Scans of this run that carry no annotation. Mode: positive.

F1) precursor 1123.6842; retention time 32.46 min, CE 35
995.5640/6
1038.6844/4
1066.5048/100
1067.7035/4
1096.5273/4
1106.5847/24

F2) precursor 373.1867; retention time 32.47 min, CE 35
109.0674/7
127.1243/23
131.1007/3
164.1443/5
196.8820/42
215.1613/2
266.9373/11
281.1967/3
285.1451/100
321.2795/2
354.9752/9

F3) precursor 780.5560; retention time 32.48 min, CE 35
439.6877/23
455.2650/13
471.2567/11
499.2564/26
502.3669/39
518.1982/30
520.4620/60
551.1538/15
553.4462/72
558.5588/11
586.3171/31
618.3499/40
645.9968/58
668.1776/19
681.2044/17
690.2264/14
695.1713/17
697.3482/100
712.8885/17
734.6289/11
761.7159/20
762.8044/42

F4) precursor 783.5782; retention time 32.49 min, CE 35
227.0749/10
378.1401/10
476.1467/21
501.5212/16
502.3355/100
503.4356/50
520.4896/71
521.2960/29
535.3364/9
571.6381/18
621.4139/14
626.4837/25
633.5683/21
649.6858/17
657.4890/10
664.1552/17
667.3950/37
716.1620/14
719.6022/6
751.9642/16
764.8380/10
765.5815/16

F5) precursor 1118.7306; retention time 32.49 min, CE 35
701.5266/46
795.0384/53
989.2776/28
995.6299/37
1056.0106/25
1088.7134/100
1100.0959/57

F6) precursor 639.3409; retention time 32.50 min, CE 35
283.2371/17
289.2519/11
301.1660/13
316.1703/10
371.2498/19
395.2869/13
425.4095/17
427.1774/63
456.4896/9
459.4509/27
477.3593/100
492.2256/26
498.5385/16
516.3459/15
547.3113/17
549.0962/10
554.0049/10
585.2608/17
603.2833/21
607.1534/22
611.0737/10
621.2710/92

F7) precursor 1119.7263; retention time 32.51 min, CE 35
486.3827/37
682.1040/10
701.1946/81
837.3353/44
892.3304/9
956.8781/55
957.6412/26
963.0221/29
972.0342/27
987.3713/83
1101.0759/100

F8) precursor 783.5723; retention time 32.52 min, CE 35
343.4230/14
386.1429/23
393.1833/19
415.4446/23
436.2927/24
502.4609/100
503.5474/23
520.4388/61
521.2295/44
540.1290/57
554.0361/60
571.5638/26
592.5148/31
613.3936/51
642.1288/43
669.1970/91
703.6277/32
717.7859/31
724.4265/48
732.3340/93
747.0106/19
765.3117/74

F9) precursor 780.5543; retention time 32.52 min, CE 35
397.1564/18
443.3146/12
454.4371/11
498.2533/16
500.3135/100
502.4460/71
518.4224/41
539.4036/9
547.7954/32
551.4343/14
552.3011/62
562.8427/22
566.6096/10
600.8970/18
618.4724/16
649.4083/22
650.7425/10
671.5877/12
682.4183/13
697.2624/68
729.7646/16
762.3199/37

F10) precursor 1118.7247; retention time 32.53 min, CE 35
668.4225/70
753.5639/40
794.5964/32
907.8905/100
935.3491/51
942.3684/38
1079.7173/87
1082.3230/24
1100.6675/38

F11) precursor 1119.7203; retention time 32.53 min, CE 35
609.2764/25
864.5526/17
939.3063/26
957.1814/100
957.7946/11
971.4076/19
1035.5598/40
1082.7595/18

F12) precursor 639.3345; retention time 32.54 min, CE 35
205.1927/4
267.0186/8
283.2603/7
285.3475/5
395.3415/11
427.3545/23
453.3201/9
459.3289/9
477.3520/57
484.5764/11
495.3309/13
498.3919/10
499.4142/7
502.0997/7
554.5435/5
561.3557/4
579.4662/9
585.2497/10
603.3660/15
607.0867/14
618.5037/7
621.3387/100

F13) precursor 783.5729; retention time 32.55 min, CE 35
225.1782/9
411.2672/15
416.4078/32
443.4764/9
502.3931/100
503.3741/73
513.5032/20
520.3032/95
521.4459/34
571.3900/10
571.9936/14
573.4181/14
586.9329/13
599.7766/15
620.5136/11
684.6093/8
696.5231/8
723.6938/20
737.2433/26
751.5141/12
764.9269/8
765.5845/37

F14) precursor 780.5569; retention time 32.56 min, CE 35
269.1707/14
365.7497/11
432.4385/23
500.5493/12
502.5543/28
520.4709/48
549.4092/47
551.3677/31
554.3488/37
568.1520/17
622.2035/20
655.4807/27
697.3266/50
699.4569/45
706.1620/12
711.3869/100
720.5395/21
736.4019/12
737.5242/32
739.8317/20
762.0025/14
762.6508/19

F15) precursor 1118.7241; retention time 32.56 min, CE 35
453.8323/30
600.4014/7
663.2908/44
664.0878/11
680.7532/24
681.4305/23
686.4632/12
858.2260/17
920.3682/12
921.2222/44
938.3719/13
956.2321/8
986.4685/8
1060.5857/100
1069.1520/13
1082.0693/18
1099.8743/35

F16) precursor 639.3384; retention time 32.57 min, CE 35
211.2374/6
266.9318/6
283.2758/12
343.2186/8
365.2602/8
377.0994/12
393.2687/11
426.1648/12
427.1718/23
429.1238/9
455.3975/22
477.3581/100
495.3118/41
502.3278/8
533.4665/11
543.4670/8
558.1605/13
565.3190/11
592.4440/6
603.3811/16
607.3430/6
621.3856/92

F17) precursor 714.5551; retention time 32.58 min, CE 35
262.0916/8
349.4257/6
422.9749/11
438.4042/10
485.0687/6
487.3190/10
492.4292/11
504.4681/9
521.7245/7
534.4579/13
552.4647/14
572.8740/7
573.5002/100
627.3101/16
642.1110/10
649.3617/14
659.0474/7
682.3015/6
687.9074/15
692.4732/20
696.3421/70
697.0538/17

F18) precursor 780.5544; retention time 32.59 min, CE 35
319.1270/28
459.3495/52
461.2156/25
495.4941/55
500.0152/76
502.4782/41
518.3369/29
520.4396/56
548.0053/57
552.1441/50
553.5001/25
568.1398/33
579.2776/29
593.1817/36
618.5312/56
631.7397/40
677.5254/27
682.5402/49
695.2914/26
697.4307/48
756.3450/23
762.2654/100

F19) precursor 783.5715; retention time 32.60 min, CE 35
329.2147/7
330.0626/8
360.3736/10
426.4141/14
470.7570/17
502.4285/47
503.4780/24
505.3817/11
520.4078/100
521.3116/25
523.1774/7
529.3934/13
589.6704/9
621.1748/49
645.3105/12
667.0278/8
680.9437/14
703.7207/9
722.4098/8
746.9299/13
751.3016/47
765.3832/50

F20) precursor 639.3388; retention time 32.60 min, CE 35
331.1325/22
355.0510/8
367.3217/6
403.3114/7
425.1677/9
440.2887/8
454.1718/8
459.1502/9
461.4761/6
477.3732/77
491.3903/10
495.2257/13
498.3809/8
519.3020/12
522.9134/6
551.7390/10
579.2197/8
590.3522/7
603.3010/10
607.4927/18
609.0566/14
621.2449/100

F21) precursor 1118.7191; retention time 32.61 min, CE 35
448.4692/6
671.3447/14
702.3319/20
794.3798/18
956.6073/16
989.6843/11
1019.9218/7
1028.1095/100
1100.4202/50

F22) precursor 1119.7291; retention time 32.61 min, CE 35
568.1210/33
702.3020/23
795.6294/45
882.4681/47
893.6278/53
901.1123/89
917.5853/59
923.7589/62
927.3829/27
939.3396/47
957.5547/46
978.8879/51
999.4120/29
1063.0227/100
1070.2808/12

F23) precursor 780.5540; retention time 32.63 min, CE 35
425.3218/10
453.4373/10
473.3184/19
487.0173/10
500.2521/24
500.8558/32
502.6922/51
518.3576/39
520.2062/35
551.3842/51
554.2932/15
583.4407/31
610.7570/43
618.5403/14
634.2127/53
650.1204/15
661.4728/49
690.7177/12
697.7254/20
699.3508/22
711.7377/11
762.9694/100

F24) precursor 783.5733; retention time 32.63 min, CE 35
251.0440/19
262.1182/5
321.3210/20
377.1367/10
410.2784/46
419.1275/10
502.4121/100
503.5405/14
520.3260/27
521.1982/76
522.1086/12
558.9841/38
588.4001/51
620.4187/8
621.3787/65
645.4676/38
719.3030/25
722.3627/15
723.4476/11
737.3022/27
739.5124/19
765.7181/45

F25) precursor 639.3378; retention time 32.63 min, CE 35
267.2711/10
269.0278/8
283.0210/15
323.3535/5
349.1531/6
411.6639/8
425.2714/5
427.2980/13
453.1483/6
459.3658/8
477.3008/100
495.3322/14
498.5072/7
547.4692/5
558.2990/7
563.1709/5
585.4379/9
590.1349/6
603.2042/9
609.0573/7
611.6624/8
621.2979/75

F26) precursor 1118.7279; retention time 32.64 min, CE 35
504.1348/9
648.0490/9
686.3946/32
747.0980/7
775.9307/3
829.7485/31
860.7629/18
900.6278/7
956.4384/100
1006.7766/6
1011.7227/2
1100.7994/25
1101.5597/23

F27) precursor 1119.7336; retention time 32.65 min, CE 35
575.0311/24
817.3307/27
827.2085/16
841.6595/18
879.4666/25
957.2692/100
1060.9438/54
1101.7670/16

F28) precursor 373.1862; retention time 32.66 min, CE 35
109.0732/6
127.0104/29
131.0101/4
197.0027/42
258.2668/2
261.2603/7
267.0292/12
271.2684/4
285.1971/100
313.2407/5
314.0955/3
327.1263/3
329.2452/17
337.3204/5
354.7986/12
355.4137/4
358.1110/5
364.2589/3

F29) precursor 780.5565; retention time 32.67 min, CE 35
424.1693/16
424.9840/38
469.3441/37
470.3165/16
500.4890/51
502.2199/100
518.2761/34
548.2262/84
551.6580/30
552.3820/42
568.3303/23
581.6000/20
618.3940/49
645.6861/20
665.4972/18
667.2291/29
682.6285/19
697.3038/79
697.9191/26
704.7592/22
708.5936/17
762.4627/36

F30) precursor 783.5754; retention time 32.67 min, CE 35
319.1042/9
344.8444/6
368.4553/6
444.4457/8
453.1695/16
495.0119/7
502.4562/73
503.4685/69
520.5110/38
523.7081/11
527.3367/8
539.4258/18
555.8181/8
556.6431/26
571.3315/11
609.1868/14
655.1580/8
671.6777/23
685.7173/17
724.4182/6
760.2534/15
765.4496/100

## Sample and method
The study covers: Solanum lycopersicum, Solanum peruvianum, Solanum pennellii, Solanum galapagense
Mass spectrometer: LTQ-FT (Thermo Fisher Scientific)
Run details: cultivar: LA0716; organism: Solanum pennellii; tissue: fruit
Study: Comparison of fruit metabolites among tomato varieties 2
